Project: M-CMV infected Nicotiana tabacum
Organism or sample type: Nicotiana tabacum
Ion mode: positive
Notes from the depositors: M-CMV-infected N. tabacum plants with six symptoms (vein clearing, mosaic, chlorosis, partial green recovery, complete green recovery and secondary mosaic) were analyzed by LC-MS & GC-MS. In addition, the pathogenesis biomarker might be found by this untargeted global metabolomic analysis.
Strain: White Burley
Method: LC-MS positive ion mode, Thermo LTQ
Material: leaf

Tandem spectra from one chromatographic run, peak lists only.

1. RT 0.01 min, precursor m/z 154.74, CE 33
data <- data.frame(mz = c(136.96, 135.88, 108.94, 110.02, 154.99, 122.89, 127.04, 94.98, 138.04),
  intensity = c(100, 98, 12, 10, 10, 8, 7, 5, 4))

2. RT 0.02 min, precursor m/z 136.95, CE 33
data <- data.frame(mz = c(118.80),
  intensity = c(100))

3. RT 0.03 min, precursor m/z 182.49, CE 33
data <- data.frame(mz = c(133.96, 135.03, 163.82, 132.94, 165.02, 136.02, 104.88, 136.96, 155.01, 166.07),
  intensity = c(100, 81, 50, 38, 29, 19, 7, 7, 5, 4))

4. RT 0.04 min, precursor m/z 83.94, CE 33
data <- data.frame(mz = c(83.84, 73.88),
  intensity = c(100, 1))

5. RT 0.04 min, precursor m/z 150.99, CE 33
data <- data.frame(mz = c(123.06, 132.88, 151.01, 131.82, 122.05, 124.06, 88.82),
  intensity = c(100, 70, 33, 32, 15, 11, 5))

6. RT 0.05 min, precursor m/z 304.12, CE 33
data <- data.frame(mz = c(286.91, 199.08, 286.05),
  intensity = c(100, 16, 7))

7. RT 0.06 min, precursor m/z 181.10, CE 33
data <- data.frame(mz = c(133.92, 132.93, 163.03, 135.01, 162.09, 164.11, 132.06),
  intensity = c(100, 60, 32, 29, 9, 6, 5))

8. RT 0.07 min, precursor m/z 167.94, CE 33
data <- data.frame(mz = c(149.82, 151.04, 148.87, 120.95, 140.02, 122.05, 83.90, 138.94, 134.90, 122.99, 84.87),
  intensity = c(100, 66, 36, 25, 21, 13, 13, 10, 8, 6, 5))

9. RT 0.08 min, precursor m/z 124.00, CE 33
data <- data.frame(mz = c(106.83, 124.00, 67.87),
  intensity = c(100, 67, 9))

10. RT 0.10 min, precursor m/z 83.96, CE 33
data <- data.frame(mz = c(83.76, 83.06),
  intensity = c(100, 3))

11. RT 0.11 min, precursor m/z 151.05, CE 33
data <- data.frame(mz = c(123.03, 131.87, 132.90, 150.92, 124.12, 121.98),
  intensity = c(100, 55, 41, 32, 14, 12))

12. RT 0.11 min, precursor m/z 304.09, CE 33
data <- data.frame(mz = c(286.99, 199.11, 286.18),
  intensity = c(100, 21, 16))

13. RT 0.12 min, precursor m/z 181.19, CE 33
data <- data.frame(mz = c(133.96, 132.99, 134.92, 162.99, 161.94, 163.96, 136.07, 131.93),
  intensity = c(100, 60, 37, 32, 8, 6, 5, 4))

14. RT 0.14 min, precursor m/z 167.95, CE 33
data <- data.frame(mz = c(149.81, 150.99, 148.86, 120.98, 139.96, 122.10, 134.90, 83.96, 139.07, 84.89, 123.05),
  intensity = c(100, 56, 28, 20, 14, 10, 10, 9, 7, 5, 4))

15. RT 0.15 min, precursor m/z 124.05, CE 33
data <- data.frame(mz = c(106.82, 123.98, 67.89, 105.87),
  intensity = c(100, 67, 8, 5))

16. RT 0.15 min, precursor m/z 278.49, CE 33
data <- data.frame(mz = c(204.76, 148.92, 222.91),
  intensity = c(100, 91, 6))

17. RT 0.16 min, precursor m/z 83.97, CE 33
data <- data.frame(mz = c(83.93),
  intensity = c(100))

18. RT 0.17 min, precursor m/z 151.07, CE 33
data <- data.frame(mz = c(122.98, 131.81, 132.88, 151.08, 123.94, 121.91, 88.93, 131.18),
  intensity = c(100, 60, 38, 32, 18, 12, 6, 6))

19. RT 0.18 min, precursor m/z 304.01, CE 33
data <- data.frame(mz = c(286.77, 199.16),
  intensity = c(100, 21))

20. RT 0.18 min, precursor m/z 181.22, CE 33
data <- data.frame(mz = c(134.03, 133.05, 135.09, 163.02, 161.94, 164.11, 136.02, 148.95, 132.03),
  intensity = c(100, 68, 43, 30, 8, 8, 6, 4, 4))

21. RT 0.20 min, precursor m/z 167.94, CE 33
data <- data.frame(mz = c(149.78, 151.09, 148.84, 121.02, 140.11, 83.91, 139.09, 122.09, 134.92, 123.00),
  intensity = c(100, 50, 27, 20, 13, 10, 10, 9, 9, 4))

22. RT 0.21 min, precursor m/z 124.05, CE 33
data <- data.frame(mz = c(106.97, 123.92, 67.74, 105.75),
  intensity = c(100, 67, 8, 5))

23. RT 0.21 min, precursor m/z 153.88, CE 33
data <- data.frame(mz = c(135.84, 135.11, 124.88, 137.04, 106.96, 153.93),
  intensity = c(100, 38, 7, 6, 4, 4))

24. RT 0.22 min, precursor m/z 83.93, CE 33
data <- data.frame(mz = c(83.82, 82.93),
  intensity = c(100, 2))

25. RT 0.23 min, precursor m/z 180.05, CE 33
data <- data.frame(mz = c(162.97, 132.98, 134.00, 135.01, 161.93, 160.82, 150.99, 131.91, 122.87, 147.03),
  intensity = c(100, 75, 67, 27, 22, 15, 10, 9, 6, 5))

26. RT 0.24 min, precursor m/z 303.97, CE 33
data <- data.frame(mz = c(286.98, 199.13, 286.31),
  intensity = c(100, 23, 21))

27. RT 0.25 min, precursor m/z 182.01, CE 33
data <- data.frame(mz = c(134.02, 132.99, 134.97, 163.96, 163.32, 135.99, 164.98),
  intensity = c(100, 50, 44, 28, 10, 7, 5))

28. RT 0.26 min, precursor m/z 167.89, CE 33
data <- data.frame(mz = c(149.88, 151.05, 148.92, 120.97, 139.99, 83.95, 139.05, 122.08, 134.72),
  intensity = c(100, 49, 25, 22, 16, 10, 8, 7, 5))

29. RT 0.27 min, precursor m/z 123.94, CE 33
data <- data.frame(mz = c(106.86, 124.00, 67.84, 105.91),
  intensity = c(100, 63, 8, 5))

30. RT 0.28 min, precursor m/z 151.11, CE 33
data <- data.frame(mz = c(123.02, 131.85, 151.01, 132.85, 124.10, 122.11, 88.88),
  intensity = c(100, 49, 32, 30, 17, 15, 5))

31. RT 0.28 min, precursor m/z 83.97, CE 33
data <- data.frame(mz = c(83.90, 83.00),
  intensity = c(100, 2))

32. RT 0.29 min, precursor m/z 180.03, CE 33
data <- data.frame(mz = c(163.06, 132.94, 133.95, 162.17, 135.03, 160.94, 131.98, 146.86, 151.06, 152.01, 123.01),
  intensity = c(100, 78, 71, 28, 27, 22, 15, 7, 6, 6, 5))

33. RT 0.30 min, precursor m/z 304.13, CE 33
data <- data.frame(mz = c(286.78, 198.94, 286.14),
  intensity = c(100, 16, 8))

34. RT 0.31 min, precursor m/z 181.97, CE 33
data <- data.frame(mz = c(133.96, 133.06, 135.03, 163.99, 163.29, 136.01, 165.09),
  intensity = c(100, 57, 41, 27, 13, 6, 5))

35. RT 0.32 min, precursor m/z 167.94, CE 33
data <- data.frame(mz = c(149.97, 151.02, 148.95, 120.98, 140.04, 83.86, 122.00, 138.89, 135.01, 84.76),
  intensity = c(100, 63, 27, 23, 19, 12, 12, 10, 5, 5))

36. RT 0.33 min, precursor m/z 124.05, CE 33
data <- data.frame(mz = c(106.91, 123.93, 67.73, 105.84),
  intensity = c(100, 68, 8, 5))

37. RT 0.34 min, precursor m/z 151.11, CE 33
data <- data.frame(mz = c(123.04, 131.70, 151.01, 132.88, 124.09, 122.10, 88.99),
  intensity = c(100, 46, 35, 29, 18, 18, 4))

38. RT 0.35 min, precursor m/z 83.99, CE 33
data <- data.frame(mz = c(83.85),
  intensity = c(100))

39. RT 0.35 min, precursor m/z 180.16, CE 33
data <- data.frame(mz = c(133.95, 163.06, 133.02, 135.02, 162.01, 160.98, 131.93, 151.00),
  intensity = c(100, 96, 81, 28, 22, 14, 10, 7))

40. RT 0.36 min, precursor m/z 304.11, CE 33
data <- data.frame(mz = c(287.04, 286.34, 199.16),
  intensity = c(100, 25, 17))
